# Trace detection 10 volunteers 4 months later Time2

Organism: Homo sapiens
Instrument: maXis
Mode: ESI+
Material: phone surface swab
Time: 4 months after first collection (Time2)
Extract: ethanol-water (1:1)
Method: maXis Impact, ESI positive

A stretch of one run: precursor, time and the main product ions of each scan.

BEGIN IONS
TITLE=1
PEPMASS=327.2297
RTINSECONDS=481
327.2297 100
284.2937 63
299.2587 24
233.0912 23
135.1174 22
311.2964 21
285.3013 20
284.2617 20
285.2693 18
219.0174 18
247.2401 18
289.1581 18
239.2386 16
303.3108 16
END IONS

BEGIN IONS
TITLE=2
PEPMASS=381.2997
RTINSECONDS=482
381.2988 100
338.3412 91
237.1380 11
303.2975 10
233.2277 9
355.3657 9
321.3074 8
125.1377 8
211.1751 8
167.1455 8
128.1088 8
152.9980 7
208.1034 7
85.1031 7
END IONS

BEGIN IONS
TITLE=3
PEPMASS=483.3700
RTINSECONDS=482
483.3738 100
481.3684 61
125.0960 22
227.1257 20
151.1524 12
463.3275 11
481.4726 11
189.1164 11
97.1004 10
481.5689 10
270.2850 10
481.3156 10
100.1158 10
135.1153 10
END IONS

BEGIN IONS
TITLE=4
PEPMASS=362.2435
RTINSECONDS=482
362.2413 100
226.9520 16
80.9506 16
158.9693 12
95.0867 11
227.9668 9
99.1067 9
342.3081 9
237.1073 9
268.2765 9
306.2645 8
343.3104 8
159.9734 8
352.2175 8
END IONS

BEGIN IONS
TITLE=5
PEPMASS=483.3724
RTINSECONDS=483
483.3719 100
481.3637 74
227.1202 28
102.0707 18
143.1071 15
313.2170 15
137.1377 14
415.1861 14
445.3546 14
340.3520 13
448.3710 13
312.2527 13
405.3343 12
465.3989 12
END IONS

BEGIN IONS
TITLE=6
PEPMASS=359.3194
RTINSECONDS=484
267.2742 100
341.3772 45
97.1000 43
99.1186 42
315.2420 42
316.2332 41
141.1663 40
285.2730 40
286.2823 40
342.3155 40
75.0475 39
250.2600 39
103.0725 38
111.1158 38
END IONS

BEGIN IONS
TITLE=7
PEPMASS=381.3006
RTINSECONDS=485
338.3382 100
315.2327 28
238.1747 19
275.2743 18
149.1428 17
183.1768 17
184.1815 16
206.8275 16
301.0828 15
379.3047 15
156.1426 15
121.1025 15
128.1109 14
90.9751 14
END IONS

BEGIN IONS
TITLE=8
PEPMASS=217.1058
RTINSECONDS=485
217.1049 100
193.9376 10
188.1473 9
90.9770 7
184.9940 1
END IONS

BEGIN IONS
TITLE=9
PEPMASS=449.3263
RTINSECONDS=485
449.3274 100
447.3001 24
381.2849 17
439.3309 14
90.9775 13
405.3300 12
257.1512 12
277.2160 12
294.2704 11
338.2694 11
243.9436 10
382.2875 9
412.3640 9
242.9220 9
END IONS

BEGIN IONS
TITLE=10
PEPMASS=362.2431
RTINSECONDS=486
362.2418 100
226.9521 18
90.9770 13
99.1147 9
149.0287 8
360.3711 8
247.0841 8
265.1336 7
248.1363 7
227.9536 6
298.2788 6
316.2287 6
239.0419 5
158.9631 5
END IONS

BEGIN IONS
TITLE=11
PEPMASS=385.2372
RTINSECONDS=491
385.2325 100
338.3422 95
339.3512 64
383.3060 47
383.4391 37
146.1081 27
227.1800 26
340.3370 26
321.3074 24
95.0833 23
215.1323 23
128.1064 22
214.1701 22
383.2259 22
END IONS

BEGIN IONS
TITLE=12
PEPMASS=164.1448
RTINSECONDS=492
164.1446 100
148.1600 11
82.9521 9
98.8868 4
END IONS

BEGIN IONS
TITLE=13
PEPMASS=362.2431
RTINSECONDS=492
362.2412 100
226.9527 28
158.9661 19
258.1766 15
90.9743 12
228.9592 11
99.1185 10
90.0605 9
360.3159 9
149.0236 8
299.3139 7
343.3396 5
END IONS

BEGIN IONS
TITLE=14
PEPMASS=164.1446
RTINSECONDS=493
164.1437 100
122.0572 8
136.1003 8
134.1016 8
124.9679 2
END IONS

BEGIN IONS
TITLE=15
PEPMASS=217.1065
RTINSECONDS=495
217.1059 100
82.8779 16
80.9470 10
187.1388 8
END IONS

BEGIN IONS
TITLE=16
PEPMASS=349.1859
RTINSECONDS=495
349.1831 100
272.7905 13
123.1171 12
190.1099 12
247.2404 12
333.1501 11
237.2207 10
283.0487 9
218.8704 9
302.2584 9
128.9504 9
347.2673 9
213.0155 8
107.0852 8
END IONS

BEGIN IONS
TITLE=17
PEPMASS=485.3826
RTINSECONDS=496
485.3807 100
206.7847 9
465.2957 9
229.1642 7
137.1027 6
113.1346 6
311.2195 6
466.2922 6
313.2768 6
289.2385 6
483.3669 6
256.1661 5
166.1691 5
231.1617 5
END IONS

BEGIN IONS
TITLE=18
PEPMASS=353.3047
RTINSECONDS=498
353.3021 100
351.3420 18
160.1245 15
125.1349 14
191.1541 13
351.1763 13
226.9460 11
115.0757 10
158.9707 9
246.2277 9
201.0951 9
346.6891 9
194.2067 9
249.1405 8
END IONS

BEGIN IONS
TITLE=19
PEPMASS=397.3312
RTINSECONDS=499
397.3300 100
395.2436 9
298.3525 8
376.7438 7
107.0853 7
350.3488 7
123.1237 6
388.7865 6
105.0724 5
327.7741 5
395.1578 5
311.2758 5
395.3702 5
217.1602 5
END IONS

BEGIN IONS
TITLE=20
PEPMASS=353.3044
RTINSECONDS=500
353.3033 100
331.3186 26
313.2878 24
349.3292 20
216.9235 18
85.1087 17
351.3381 17
320.2516 17
155.1250 16
101.0460 15
282.2728 15
312.3340 15
131.0883 15
287.2432 15
END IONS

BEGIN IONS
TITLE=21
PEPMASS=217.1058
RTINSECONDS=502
217.1064 100
90.9810 14
186.1290 14
76.9841 7
161.1159 3
END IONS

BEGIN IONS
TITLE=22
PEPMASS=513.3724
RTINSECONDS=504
513.3729 100
214.1545 26
185.1362 24
173.1537 20
115.1137 16
81.0353 12
174.1538 12
255.1542 11
429.2867 11
511.3971 11
511.5664 11
371.2404 10
510.5725 8
159.1387 8
END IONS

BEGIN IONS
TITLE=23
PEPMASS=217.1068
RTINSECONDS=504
217.1043 100
158.9605 12
150.9371 12
215.1937 10
84.9690 1
END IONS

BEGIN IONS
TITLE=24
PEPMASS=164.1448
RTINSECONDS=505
164.1434 100
149.1185 10
122.0549 6
129.9444 3
END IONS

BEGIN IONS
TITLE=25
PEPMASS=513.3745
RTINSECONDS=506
513.3734 100
173.1544 60
185.1358 46
115.1129 44
214.1532 42
511.3908 24
101.1010 24
233.1690 19
81.0310 18
429.2848 17
510.5785 16
450.9751 15
227.1352 14
378.9024 13
END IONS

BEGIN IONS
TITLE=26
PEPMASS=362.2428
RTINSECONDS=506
362.2417 100
226.9536 26
158.9623 21
158.9832 9
90.9757 7
294.9254 7
225.0435 6
333.1103 6
218.9736 6
184.8860 5
360.3315 5
342.2972 5
268.8408 5
306.1879 3
END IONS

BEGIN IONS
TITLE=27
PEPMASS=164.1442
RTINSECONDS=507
164.1440 100
82.9413 8
END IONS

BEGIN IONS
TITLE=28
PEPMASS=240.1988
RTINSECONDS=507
240.1963 100
152.1106 25
158.0961 24
90.9771 22
181.1677 22
195.9886 19
163.1481 18
233.7940 3
END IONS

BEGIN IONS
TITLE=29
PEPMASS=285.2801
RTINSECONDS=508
157.1269 100
89.0625 94
143.1407 92
85.1013 86
248.2495 86
263.0769 80
90.9772 78
181.1572 72
281.9787 70
136.1144 69
187.1636 67
153.1188 64
205.1884 56
217.1048 56
END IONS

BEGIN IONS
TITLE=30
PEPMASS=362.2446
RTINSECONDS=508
362.2421 100
226.9484 22
158.9659 10
205.0259 9
159.9711 9
90.9750 7
321.2782 5
360.3319 4
89.0644 4
END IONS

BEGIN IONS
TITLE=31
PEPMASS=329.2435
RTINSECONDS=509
329.2451 100
95.0907 17
309.1765 15
233.1010 15
282.2729 14
286.2817 14
265.0141 14
127.1512 12
261.1276 12
309.2010 11
268.2704 10
131.0951 9
96.0889 9
98.1049 9
END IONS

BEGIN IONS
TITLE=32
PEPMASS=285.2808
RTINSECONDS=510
89.0644 100
167.1406 66
272.1470 65
80.9471 62
177.1694 53
218.9120 51
216.9217 47
143.1073 46
173.1501 41
261.2402 36
END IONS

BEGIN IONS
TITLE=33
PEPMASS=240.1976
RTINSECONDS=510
240.1968 100
181.1545 21
176.9761 19
89.0606 17
133.0874 16
221.1141 16
111.0719 15
238.0095 11
152.1059 9
END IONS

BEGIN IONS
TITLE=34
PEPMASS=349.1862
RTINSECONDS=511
349.1842 100
304.2598 13
347.2567 8
347.3235 7
205.1884 7
289.1047 7
347.2827 7
215.0656 6
140.1091 6
330.2653 6
322.3277 5
324.0522 5
347.1714 5
303.1417 4
END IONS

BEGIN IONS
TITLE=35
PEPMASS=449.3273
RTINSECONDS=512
449.3307 100
447.3210 42
108.9469 25
165.0578 24
381.3084 22
212.2091 20
245.9500 19
411.2019 19
222.9141 19
410.3105 19
255.9691 18
434.3690 18
447.4534 18
273.1821 16
END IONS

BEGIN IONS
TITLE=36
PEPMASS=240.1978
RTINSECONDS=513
240.1968 100
181.1600 11
166.1259 10
125.1039 9
152.1109 9
182.1659 8
139.1098 7
END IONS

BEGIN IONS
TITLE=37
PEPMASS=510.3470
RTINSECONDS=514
510.3472 100
508.5845 16
508.3723 10
486.3371 6
507.3616 6
340.1909 6
466.3102 5
493.4333 5
125.0949 5
439.3319 5
166.0873 5
273.1821 5
298.3444 5
495.9830 5
END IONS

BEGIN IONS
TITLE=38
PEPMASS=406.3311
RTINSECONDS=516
406.3290 100
360.3167 26
107.0854 12
365.1001 11
361.3372 9
358.3136 8
367.1603 8
337.0945 8
336.2819 8
294.9441 7
137.1310 6
360.1770 6
233.0858 6
337.2351 5
END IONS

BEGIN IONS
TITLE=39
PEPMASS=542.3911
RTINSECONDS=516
214.1564 100
173.1530 60
185.1321 38
243.1788 25
81.0314 22
510.3428 21
117.0928 21
115.1115 21
510.8324 20
445.3193 20
116.1165 19
511.3530 19
231.1935 17
196.1393 16
END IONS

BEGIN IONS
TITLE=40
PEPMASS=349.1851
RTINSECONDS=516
349.1846 100
75.9816 8
321.1497 8
259.1727 7
333.3157 7
240.7283 7
163.1483 7
292.2331 7
142.1210 6
347.1863 6
296.2341 6
224.9840 6
255.2182 5
303.3116 5
END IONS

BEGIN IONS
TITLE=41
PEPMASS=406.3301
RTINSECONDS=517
406.3307 100
360.3178 62
314.0776 15
289.1895 13
137.0541 12
175.1488 11
338.1350 11
376.4123 9
226.9557 7
298.0353 6
360.9254 5
361.9962 3
END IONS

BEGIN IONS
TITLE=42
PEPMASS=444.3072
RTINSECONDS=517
444.3064 100
145.0999 10
427.3633 10
441.7592 7
218.1148 7
230.2023 6
388.1242 6
381.3419 6
387.8537 6
198.1374 5
241.1949 5
86.0994 5
429.3695 5
115.0737 5
END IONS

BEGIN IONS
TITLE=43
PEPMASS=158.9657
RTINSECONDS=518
90.9761 100
91.0872 5
END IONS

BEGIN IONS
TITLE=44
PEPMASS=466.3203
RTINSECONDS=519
466.3149 100
464.3422 40
372.3300 17
398.8298 15
333.1212 14
321.3135 12
418.3351 12
355.2495 12
362.3404 12
463.3531 12
297.0256 12
285.1185 11
464.3993 11
298.3407 10
END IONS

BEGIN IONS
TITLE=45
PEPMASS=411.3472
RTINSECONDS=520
411.3454 100
368.3611 13
377.3301 12
338.3404 10
181.1570 8
376.3291 8
232.1294 8
393.3439 7
319.1410 7
339.3571 7
150.1289 7
157.0992 7
372.3337 6
199.2058 6
END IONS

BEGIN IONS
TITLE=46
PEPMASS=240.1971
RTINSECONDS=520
240.1953 100
181.1624 29
153.0719 16
125.0992 16
90.9714 14
128.1088 14
143.1024 11
222.0886 10
98.0693 4
END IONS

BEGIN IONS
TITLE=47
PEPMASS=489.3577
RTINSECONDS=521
489.3527 100
216.9248 45
233.1178 43
487.3341 26
117.0958 20
158.9584 19
471.3913 18
486.8116 18
118.0474 17
400.1033 16
265.1957 16
413.2752 16
487.8492 16
442.2823 15
END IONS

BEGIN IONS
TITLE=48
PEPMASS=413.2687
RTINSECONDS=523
413.2662 100
301.1392 10
411.3495 5
189.0184 3
411.4803 3
410.4836 3
349.3328 2
211.2013 2
150.1356 2
257.2027 2
302.1563 2
145.1069 2
247.2000 2
361.3146 2
END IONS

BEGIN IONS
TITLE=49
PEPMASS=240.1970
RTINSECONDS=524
240.1951 100
125.0948 17
86.1011 13
128.1112 13
109.1027 12
223.1280 12
126.9694 11
175.9185 9
END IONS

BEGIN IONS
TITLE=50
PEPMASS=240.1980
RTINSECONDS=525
240.1963 100
89.0642 14
125.0992 14
182.1627 14
95.0866 13
109.1026 11
181.1542 8
END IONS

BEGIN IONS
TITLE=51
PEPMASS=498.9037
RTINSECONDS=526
226.9518 100
158.9651 95
90.9764 42
497.3763 28
304.3204 25
116.0383 21
362.9261 20
305.1542 19
497.3274 19
496.3811 18
395.3038 18
456.4091 18
424.8030 17
183.0933 17
END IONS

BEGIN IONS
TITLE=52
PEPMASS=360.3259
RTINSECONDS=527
360.3258 100
226.9522 19
90.9768 13
358.3776 8
150.1266 6
310.7953 6
300.8487 5
103.0666 5
158.9652 4
90.9924 4
294.9509 4
320.2587 4
358.3512 4
233.1100 3
END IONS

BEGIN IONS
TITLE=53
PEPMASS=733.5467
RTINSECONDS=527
733.5430 100
731.5173 22
393.2984 10
599.3956 8
430.9183 8
394.3008 7
503.4125 7
701.4222 7
700.4790 7
350.3354 7
226.9557 6
394.2198 6
452.2739 6
128.9619 6
END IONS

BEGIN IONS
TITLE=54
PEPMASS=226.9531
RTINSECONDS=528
90.9770 100
158.9651 87
159.9687 11
184.2065 11
95.0810 10
192.1767 9
143.9586 9
167.1690 9
160.9670 8
184.0948 8
175.1514 7
END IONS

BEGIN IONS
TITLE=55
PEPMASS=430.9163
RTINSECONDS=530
226.9519 100
158.9629 66
90.9756 46
362.9275 38
428.2238 25
294.9545 24
360.3245 22
361.3300 21
344.2889 19
274.2260 19
391.3971 18
160.9721 18
229.7767 17
384.3459 17
END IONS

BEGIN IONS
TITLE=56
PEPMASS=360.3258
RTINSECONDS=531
360.3266 100
226.9510 85
158.9642 50
290.1447 29
321.9850 27
115.0758 23
358.3758 23
END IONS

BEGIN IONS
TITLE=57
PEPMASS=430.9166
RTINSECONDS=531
226.9540 100
90.9752 71
158.9627 35
90.9943 30
362.9302 28
429.3117 27
129.9878 27
312.3130 24
429.2499 24
413.3762 23
234.8912 22
256.1094 21
159.9712 20
248.2465 17
END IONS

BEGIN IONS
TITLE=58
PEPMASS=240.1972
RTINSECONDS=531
240.1991 100
128.1045 14
139.9820 12
181.1575 10
153.1583 8
218.0413 8
125.0956 6
162.0774 1
END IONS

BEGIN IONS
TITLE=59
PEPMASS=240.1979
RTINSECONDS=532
240.1952 100
181.1608 19
152.1058 12
95.0856 10
97.0982 10
223.1845 10
238.1199 5
116.9837 1
END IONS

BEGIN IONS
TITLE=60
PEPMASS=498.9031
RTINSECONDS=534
158.9661 100
226.9515 95
497.3781 73
362.9261 51
243.2855 38
363.9486 37
429.2963 37
282.8247 34
496.5725 33
430.9098 30
459.3312 28
90.9793 27
166.1001 27
294.9344 27
END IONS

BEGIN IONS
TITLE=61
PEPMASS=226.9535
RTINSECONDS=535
158.9645 100
90.9769 65
226.9514 16
142.1540 12
143.9560 11
209.1555 10
159.9709 10
184.9969 9
117.9845 8
163.9396 8
99.9685 8
161.9675 8
182.8942 7
211.1606 7
END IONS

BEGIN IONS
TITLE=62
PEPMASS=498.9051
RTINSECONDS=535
226.9529 100
158.9643 53
497.3790 30
90.9756 28
362.9283 25
185.8885 20
228.9625 20
430.9170 20
160.9693 15
195.0925 15
430.3301 15
431.3297 15
309.1761 14
390.3026 14
END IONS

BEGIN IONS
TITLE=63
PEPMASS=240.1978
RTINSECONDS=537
240.1955 100
95.0848 15
90.9741 15
158.0586 14
181.1531 13
152.1082 12
182.1629 11
END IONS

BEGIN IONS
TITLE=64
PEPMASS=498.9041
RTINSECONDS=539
226.9534 100
497.3827 33
430.9199 25
362.9275 21
459.7623 20
158.9718 17
496.8256 17
90.9762 16
457.3289 16
322.3385 15
149.1018 15
466.3360 15
496.2491 15
116.1414 14
END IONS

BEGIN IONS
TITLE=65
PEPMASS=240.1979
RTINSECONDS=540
240.1962 100
125.0949 18
128.1090 17
199.1246 17
181.1580 13
217.0461 12
152.1083 9
END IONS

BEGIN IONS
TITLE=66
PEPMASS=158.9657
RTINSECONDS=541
90.9775 100
91.9840 17
158.9636 13
END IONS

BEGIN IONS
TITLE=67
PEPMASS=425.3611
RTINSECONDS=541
425.3596 100
113.1346 9
254.8841 9
163.1506 8
225.2225 7
394.3470 7
320.1158 7
317.1707 6
228.9534 6
354.9530 6
385.1945 6
423.3527 6
206.7790 6
288.9148 6
END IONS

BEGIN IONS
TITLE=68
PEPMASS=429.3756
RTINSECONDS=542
429.3747 100
226.9535 28
158.9617 25
362.9244 13
411.3630 10
235.2401 10
227.9566 9
175.1107 9
393.3517 7
222.9312 7
412.3636 6
143.0831 6
90.9921 6
111.1219 6
END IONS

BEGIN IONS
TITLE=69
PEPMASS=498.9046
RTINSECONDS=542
226.9507 100
496.5756 22
158.9645 17
362.9649 17
227.9522 15
363.9291 15
181.1754 15
495.5694 15
364.9164 14
443.3275 14
350.3369 14
430.9159 13
497.3165 13
362.9237 12
END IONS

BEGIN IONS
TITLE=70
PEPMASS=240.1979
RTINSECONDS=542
240.1965 100
152.1024 11
227.0628 11
97.0979 11
182.2351 9
197.9854 9
111.0841 8
163.1503 8
181.1590 6
229.0132 6
222.1860 2
END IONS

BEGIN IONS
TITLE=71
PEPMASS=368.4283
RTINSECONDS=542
368.4230 100
324.3235 9
320.8919 8
107.9662 8
327.2368 7
356.8447 6
243.9433 6
325.3243 5
184.8910 5
337.2962 5
365.9169 5
231.0567 4
250.1557 4
185.8909 4
END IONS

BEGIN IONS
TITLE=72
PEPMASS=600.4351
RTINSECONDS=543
173.1534 100
214.1545 85
185.1364 67
243.1760 39
231.1993 37
301.2175 36
215.1586 30
115.1115 30
226.9511 30
311.2193 27
117.0897 27
371.2394 27
289.2394 26
445.2997 24
END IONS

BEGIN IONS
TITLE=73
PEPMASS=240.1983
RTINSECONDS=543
240.1981 100
181.1587 16
139.1141 11
90.9732 10
107.0995 10
163.1505 9
170.1200 8
146.0624 8
158.9604 7
218.0143 7
105.9861 5
END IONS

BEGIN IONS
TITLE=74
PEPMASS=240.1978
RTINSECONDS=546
240.1946 100
181.1518 24
90.9778 21
107.0894 18
222.1836 18
221.1850 18
166.1232 17
184.1319 16
223.1934 13
END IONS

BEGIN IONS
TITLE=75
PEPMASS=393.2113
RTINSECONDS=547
393.2109 100
259.9132 13
226.9616 13
265.9581 12
258.1259 11
348.3403 11
226.9544 10
158.9619 9
281.1770 8
378.3372 8
210.9035 5
109.1027 4
390.9834 4
375.3431 3
END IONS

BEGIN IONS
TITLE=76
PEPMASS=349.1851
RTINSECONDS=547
349.1833 100
283.1357 8
111.1158 6
224.2004 5
304.2551 5
333.3207 5
164.1486 4
281.1900 4
284.0439 4
184.1559 4
321.3097 4
279.1580 4
347.3377 4
304.3101 4
END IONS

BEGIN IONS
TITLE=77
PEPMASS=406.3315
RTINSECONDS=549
406.3293 100
360.3228 20
107.0913 11
135.0065 10
285.7571 10
149.0165 9
360.3728 9
272.2614 7
404.3089 7
299.1247 7
338.1195 7
362.3249 7
361.3262 5
347.1522 5
END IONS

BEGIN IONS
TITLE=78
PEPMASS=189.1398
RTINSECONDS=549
189.1399 100
147.9325 27
150.1264 27
106.9061 23
173.8234 21
120.9537 20
149.1161 18
108.9069 17
158.0910 17
93.0867 13
END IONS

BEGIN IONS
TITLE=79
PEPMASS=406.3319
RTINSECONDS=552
406.3324 100
360.3221 27
280.2668 13
191.1873 11
231.1724 10
336.9354 10
361.3302 10
169.0991 9
361.3201 8
272.9058 8
274.7963 7
361.9088 7
404.2657 6
402.7385 6
END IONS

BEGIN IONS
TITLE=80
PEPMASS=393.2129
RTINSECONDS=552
393.2083 100
391.2054 21
223.8808 14
245.0800 13
219.0267 12
378.1747 11
226.9527 10
175.0354 3
END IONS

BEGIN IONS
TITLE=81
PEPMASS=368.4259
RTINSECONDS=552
368.4270 100
324.3317 12
184.8888 12
325.3382 12
366.3978 11
285.3069 10
226.9555 10
252.8803 7
186.8777 7
366.1465 7
320.8715 5
END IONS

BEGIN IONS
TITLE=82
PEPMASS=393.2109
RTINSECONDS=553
393.2123 100
322.3133 20
99.0454 19
391.3141 18
248.1020 16
325.2104 14
213.0564 12
90.9753 12
281.9184 12
267.9639 12
216.9229 10
391.2000 9
226.9461 8
END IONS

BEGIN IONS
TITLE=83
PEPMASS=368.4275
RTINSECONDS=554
368.4259 100
252.8803 45
366.3116 25
316.3139 22
366.1388 22
354.2976 19
128.9505 19
301.2198 19
298.8601 18
216.9288 17
285.2128 17
366.3712 17
322.1383 16
145.0997 10
END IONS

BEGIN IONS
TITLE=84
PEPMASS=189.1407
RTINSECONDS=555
189.1379 100
147.9301 41
149.1226 40
106.9051 21
165.9691 18
149.9320 11
158.9681 3
END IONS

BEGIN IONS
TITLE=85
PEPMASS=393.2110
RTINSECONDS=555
393.2106 100
196.2087 16
323.2606 16
350.1029 15
226.9540 14
158.9645 14
350.9823 14
391.1917 12
265.9671 11
249.3039 7
391.3177 7
END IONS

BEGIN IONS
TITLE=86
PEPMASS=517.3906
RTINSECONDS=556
514.5309 100
517.3848 73
233.1181 56
515.5366 46
515.3600 45
243.9218 21
158.9680 20
243.9463 19
362.9311 19
515.3964 18
359.1382 17
226.9483 17
514.3386 17
447.9090 16
END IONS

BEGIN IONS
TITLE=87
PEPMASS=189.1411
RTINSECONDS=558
189.1385 100
149.1177 14
174.1303 12
120.9623 9
147.9321 7
106.9082 7
107.9662 7
178.7964 7
114.9666 5
END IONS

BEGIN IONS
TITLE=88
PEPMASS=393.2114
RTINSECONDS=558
393.2114 100
158.9628 18
129.9873 16
325.0910 14
391.3298 13
226.9522 13
188.9315 12
391.2146 11
297.1072 10
324.0548 10
350.2103 10
153.1060 2
END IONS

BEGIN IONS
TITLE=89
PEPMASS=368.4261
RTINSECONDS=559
368.4244 100
299.1523 15
252.8831 12
301.2143 11
299.2142 11
352.1987 11
364.3697 10
322.8705 10
185.8912 9
268.2634 9
366.1460 7
283.8561 1
END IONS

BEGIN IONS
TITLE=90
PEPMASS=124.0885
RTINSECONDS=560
124.0894 100
105.9510 36
115.9614 24
END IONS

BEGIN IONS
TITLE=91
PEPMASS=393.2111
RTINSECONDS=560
393.2084 100
90.9867 17
256.9605 16
158.9601 15
325.2358 15
97.1002 14
120.9890 14
151.0988 14
378.1674 10
170.1490 9
77.0418 9
129.9946 9
116.0557 8
391.2279 7
END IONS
